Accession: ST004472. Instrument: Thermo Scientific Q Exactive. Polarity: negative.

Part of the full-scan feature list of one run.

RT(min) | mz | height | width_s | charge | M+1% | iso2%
2.71 | 479.373 | 1.2e5 | 4 | - | - | -
2.71 | 283.114 | 1.2e5 | 3 | - | - | -
2.71 | 433.976 | 1.1e5 | 3 | - | - | -
2.71 | 213.149 | 5.1e5 | 5 | - | - | -
2.71 | 300.986 | 4.8e5 | 4 | - | - | -
2.71 | 461.118 | 3.5e5 | 3 | - | - | -
2.71 | 178.844 | 3.1e5 | 11 | - | - | -
2.71 | 511.304 | 2.6e5 | 4 | - | - | -
2.71 | 195.024 | 2.5e5 | 5 | - | - | -
2.71 | 262.620 | 2.4e5 | 5 | 2 | 54 | -
2.71 | 637.540 | 2.1e5 | 6 | - | - | -
2.71 | 279.160 | 1.5e5 | 5 | - | - | -
2.71 | 324.002 | 1.0e5 | 6 | - | - | -
2.72 | 361.187 | 8.6e5 | 4 | 1 | 22 | 11
2.72 | 405.207 | 7.6e5 | 6 | 1 | 35 | -
2.72 | 299.026 | 3.3e5 | 12 | - | - | -
2.72 | 420.249 | 3.1e5 | 5 | - | - | -
2.72 | 467.242 | 2.7e5 | 5 | - | - | -
2.72 | 533.288 | 1.9e5 | 7 | - | - | -
2.72 | 151.040 | 1.7e5 | 8 | - | - | -
2.72 | 241.038 | 1.4e5 | 1 | - | - | -
2.72 | 283.418 | 1.4e5 | 2 | - | - | -
2.72 | 661.540 | 1.4e5 | 5 | - | - | -
2.72 | 274.950 | 1.1e5 | 2 | - | - | -
2.72 | 118.022 | 1.1e5 | 5 | - | - | -
2.72 | 169.050 | 1.1e5 | 2 | - | - | -
2.72 | 459.332 | 4.1e5 | 5 | - | - | -
2.72 | 463.116 | 3.0e5 | 4 | - | - | -
2.72 | 446.355 | 2.7e5 | 4 | - | - | -
2.72 | 243.196 | 2.4e5 | 3 | - | - | -
2.72 | 400.306 | 2.1e5 | 3 | - | - | -
2.72 | 389.076 | 1.8e5 | 3 | - | - | -
2.72 | 299.081 | 1.6e5 | 4 | - | - | -
2.72 | 137.986 | 1.5e5 | 1 | - | - | -
2.72 | 486.227 | 1.5e5 | 3 | - | - | -
2.72 | 227.128 | 1.2e5 | 8 | - | - | -
2.72 | 302.168 | 1.1e5 | 2 | - | - | -
2.73 | 498.289 | 8.0e5 | 6 | - | - | -
2.73 | 613.540 | 7.8e5 | 8 | 1 | 40 | -
2.73 | 418.601 | 3.4e5 | 2 | - | - | -
2.73 | 397.185 | 3.3e5 | 5 | - | - | -
2.73 | 457.172 | 3.2e5 | 5 | - | - | -
2.73 | 501.416 | 2.6e5 | 3 | - | - | -
2.73 | 476.276 | 2.5e5 | 4 | - | - | -
2.73 | 102.027 | 2.2e5 | 8 | - | - | -
2.73 | 375.160 | 1.8e5 | 2 | - | - | -
2.73 | 621.399 | 1.8e5 | 4 | - | - | -
2.73 | 477.112 | 1.8e5 | 2 | - | - | -
2.73 | 491.279 | 1.8e5 | 3 | - | - | -
2.73 | 305.119 | 1.4e5 | 4 | - | - | -
2.73 | 434.552 | 1.4e5 | 5 | - | - | -
2.73 | 258.991 | 1.2e5 | 2 | - | - | -
2.73 | 281.240 | 1.2e5 | 4 | - | - | -
2.73 | 461.290 | 8.7e5 | 6 | 1 | 30 | -
2.73 | 224.027 | 8.2e5 | 6 | - | - | -
2.73 | 483.272 | 6.8e5 | 5 | 1 | 49 | -
2.73 | 438.243 | 2.6e5 | 8 | - | - | -
2.73 | 532.367 | 2.6e5 | 5 | - | - | -
2.73 | 487.400 | 2.3e5 | 4 | - | - | -
2.73 | 207.012 | 1.6e5 | 4 | - | - | -
2.73 | 349.086 | 1.6e5 | 3 | - | - | -
2.73 | 363.164 | 1.5e5 | 7 | - | - | -
2.73 | 276.948 | 1.3e5 | 3 | - | - | -
2.73 | 180.038 | 1.3e5 | 10 | - | - | -
2.73 | 321.171 | 1.1e5 | 5 | - | - | -
2.74 | 314.975 | 4.7e5 | 7 | - | - | -
2.74 | 309.101 | 3.9e5 | 5 | - | - | -
2.74 | 473.383 | 3.9e5 | 5 | 1 | 33 | -
2.74 | 418.050 | 3.6e5 | 6 | - | - | -
2.74 | 697.284 | 3.1e5 | 4 | - | - | -
2.74 | 144.111 | 3.0e5 | 4 | - | - | -
2.74 | 140.986 | 2.3e5 | 7 | - | - | -
2.74 | 479.110 | 2.1e5 | 4 | - | - | -
2.74 | 263.013 | 1.8e5 | 2 | - | - | -
2.74 | 610.512 | 1.8e5 | 3 | - | - | -
2.74 | 79.957 | 1.6e5 | 2 | - | - | -
2.74 | 124.991 | 1.5e5 | 2 | - | - | -
2.74 | 405.170 | 1.4e5 | 3 | - | - | -
2.74 | 417.041 | 7.2e5 | 7 | - | - | -
2.74 | 246.991 | 4.2e5 | 7 | - | - | -
2.74 | 429.195 | 3.2e5 | 6 | - | - | -
2.74 | 496.272 | 2.9e5 | 6 | - | - | -
2.74 | 225.092 | 2.6e5 | 8 | - | - | -
2.74 | 112.971 | 2.5e5 | 6 | - | - | -
2.74 | 158.060 | 2.3e5 | 1 | - | - | -
2.74 | 250.993 | 2.1e5 | 4 | - | - | -
2.74 | 687.578 | 1.8e5 | 6 | - | - | -
2.74 | 416.310 | 1.7e5 | 5 | - | - | -
2.75 | 357.301 | 4.5e5 | 6 | - | - | -
2.75 | 96.960 | 4.0e5 | 7 | - | - | -
2.75 | 116.928 | 4.0e5 | 6 | - | - | -
2.75 | 586.512 | 3.2e5 | 8 | - | - | -
2.75 | 438.294 | 2.7e5 | 5 | - | - | -
2.75 | 246.007 | 2.6e5 | 5 | - | - | -
2.75 | 556.330 | 2.5e5 | 3 | - | - | -
2.75 | 233.012 | 2.4e5 | 4 | - | - | -
2.75 | 401.291 | 1.9e5 | 2 | - | - | -
2.75 | 450.206 | 1.8e5 | 1 | - | - | -
2.75 | 530.132 | 1.6e5 | 3 | - | - | -
2.75 | 180.033 | 1.5e5 | 6 | - | - | -
2.75 | 112.955 | 6.0e5 | 6 | - | - | -
2.75 | 172.991 | 3.0e5 | 10 | - | - | -
2.75 | 156.963 | 2.2e5 | 2 | - | - | -
2.75 | 326.187 | 1.9e5 | 4 | - | - | -
2.76 | 395.274 | 8.5e5 | 5 | 1 | 26 | -
2.76 | 329.269 | 8.0e5 | 6 | 1 | 23 | -
2.76 | 372.274 | 4.8e5 | 6 | 1 | 35 | -
2.76 | 265.147 | 4.6e5 | 6 | - | - | -
2.76 | 611.524 | 3.4e5 | 6 | - | - | -
2.76 | 410.221 | 3.2e5 | 5 | - | - | -
2.76 | 373.258 | 3.0e5 | 6 | - | - | -
2.76 | 633.509 | 2.7e5 | 5 | - | - | -
2.76 | 190.014 | 2.3e5 | 9 | - | - | -
2.76 | 463.306 | 2.3e5 | 7 | - | - | -
2.76 | 283.110 | 1.9e5 | 12 | - | - | -
2.76 | 521.082 | 1.8e5 | 3 | - | - | -
2.76 | 509.121 | 1.8e5 | 5 | - | - | -
2.76 | 481.256 | 1.7e5 | 5 | - | - | -
2.76 | 344.157 | 1.6e5 | 10 | - | - | -
2.76 | 150.056 | 1.4e5 | 2 | - | - | -
2.76 | 392.265 | 8.3e5 | 7 | - | - | -
2.76 | 223.133 | 7.9e5 | 7 | 1 | 18 | -
2.76 | 415.306 | 7.2e5 | 6 | - | - | -
2.76 | 133.991 | 7.1e5 | 9 | - | - | -
2.76 | 404.310 | 6.1e5 | 7 | - | - | -
2.76 | 594.240 | 4.7e5 | 5 | 1 | 35 | -
2.76 | 137.024 | 4.4e5 | 5 | - | - | -
2.76 | 250.000 | 4.1e5 | 9 | - | - | -
2.76 | 264.636 | 3.9e5 | 5 | 2 | 31 | -
2.76 | 609.509 | 3.9e5 | 8 | - | - | -
2.76 | 255.100 | 3.1e5 | 3 | - | - | -
2.76 | 667.531 | 2.6e5 | 3 | - | - | -
2.76 | 423.686 | 2.4e5 | 4 | - | - | -
2.76 | 695.563 | 1.9e5 | 1 | - | - | -
2.76 | 288.619 | 1.8e5 | 3 | - | - | -
2.76 | 448.065 | 1.8e5 | 3 | - | - | -
2.76 | 84.951 | 1.4e5 | 7 | - | - | -
2.76 | 356.157 | 1.4e5 | 4 | - | - | -
2.76 | 358.304 | 1.1e5 | 5 | - | - | -
2.77 | 417.057 | 6.0e5 | 3 | - | - | -
2.77 | 394.279 | 5.5e5 | 6 | - | - | -
2.77 | 93.034 | 5.3e5 | 7 | - | - | -
2.77 | 255.364 | 3.1e5 | 7 | - | - | -
2.77 | 188.075 | 2.9e5 | 6 | - | - | -
2.77 | 237.149 | 2.0e5 | 7 | - | - | -
2.77 | 436.243 | 1.8e5 | 2 | - | - | -
2.77 | 660.549 | 1.6e5 | 3 | - | - | -
2.77 | 390.534 | 6.8e5 | 6 | - | - | -
2.77 | 298.046 | 3.1e5 | 6 | - | - | -
2.77 | 82.954 | 2.8e5 | 8 | - | - | -
2.77 | 181.017 | 2.0e5 | 5 | - | - | -
2.77 | 154.014 | 1.6e5 | 4 | - | - | -
2.78 | 255.360 | 2.8e5 | 5 | - | - | -
2.78 | 100.737 | 1.6e5 | 5 | - | - | -
2.78 | 349.202 | 1.4e5 | 10 | - | - | -
2.78 | 122.037 | 1.4e5 | 2 | - | - | -
2.78 | 530.277 | 1.2e5 | 2 | - | - | -
2.78 | 250.019 | 4.1e5 | 5 | - | - | -
2.78 | 376.270 | 4.0e5 | 6 | - | - | -
2.78 | 122.975 | 3.2e5 | 9 | - | - | -
2.78 | 80.894 | 2.6e5 | 5 | - | - | -
2.78 | 357.206 | 1.7e5 | 5 | - | - | -
2.78 | 241.144 | 1.6e5 | 2 | - | - | -
2.78 | 391.544 | 1.5e5 | 3 | - | - | -
2.78 | 280.116 | 1.4e5 | 5 | - | - | -
2.78 | 97.450 | 1.3e5 | 5 | - | - | -
2.78 | 256.101 | 1.1e5 | 4 | - | - | -
2.79 | 451.305 | 7.4e5 | 5 | 1 | 36 | -
2.79 | 390.546 | 5.8e5 | 6 | - | - | -
2.79 | 267.090 | 4.3e5 | 24 | - | - | -
2.79 | 659.546 | 2.8e5 | 4 | - | - | -
2.79 | 315.057 | 2.6e5 | 6 | - | - | -
2.79 | 78.941 | 2.5e5 | 3 | - | - | -
2.79 | 547.293 | 2.3e5 | 6 | - | - | -
2.79 | 412.343 | 2.2e5 | 5 | - | - | -
2.79 | 201.113 | 2.0e5 | 2 | - | - | -
2.79 | 199.134 | 1.9e5 | 6 | - | - | -
2.79 | 411.114 | 1.5e5 | 2 | - | - | -
2.79 | 129.092 | 8.6e5 | 6 | - | - | -
2.79 | 265.074 | 5.3e5 | 33 | - | - | -
2.79 | 297.243 | 5.1e5 | 5 | 1 | 26 | -
2.79 | 255.103 | 4.4e5 | 6 | - | - | -
2.79 | 371.281 | 3.7e5 | 4 | - | - | -
2.79 | 417.585 | 3.7e5 | 3 | - | - | -
2.79 | 503.207 | 3.5e5 | 6 | - | - | -
2.79 | 297.614 | 3.0e5 | 2 | - | - | -
2.79 | 379.015 | 2.2e5 | 7 | - | - | -
2.79 | 299.043 | 2.2e5 | 5 | - | - | -
2.79 | 365.196 | 1.6e5 | 16 | - | - | -
2.79 | 359.207 | 1.3e5 | 2 | - | - | -
2.79 | 141.092 | 1.3e5 | 9 | - | - | -
2.79 | 187.097 | 1.2e5 | 12 | - | - | -
2.80 | 585.509 | 8.1e5 | 8 | - | - | -
2.80 | 451.205 | 4.2e5 | 4 | 1 | 28 | 103
2.80 | 135.971 | 3.6e5 | 20 | - | - | -
2.80 | 260.034 | 2.2e5 | 3 | - | - | -
2.80 | 459.368 | 1.8e5 | 4 | - | - | -
2.80 | 361.477 | 1.2e5 | 3 | - | - | -
2.80 | 413.196 | 7.2e5 | 5 | 1 | 29 | -
2.80 | 183.066 | 6.1e5 | 11 | - | - | -
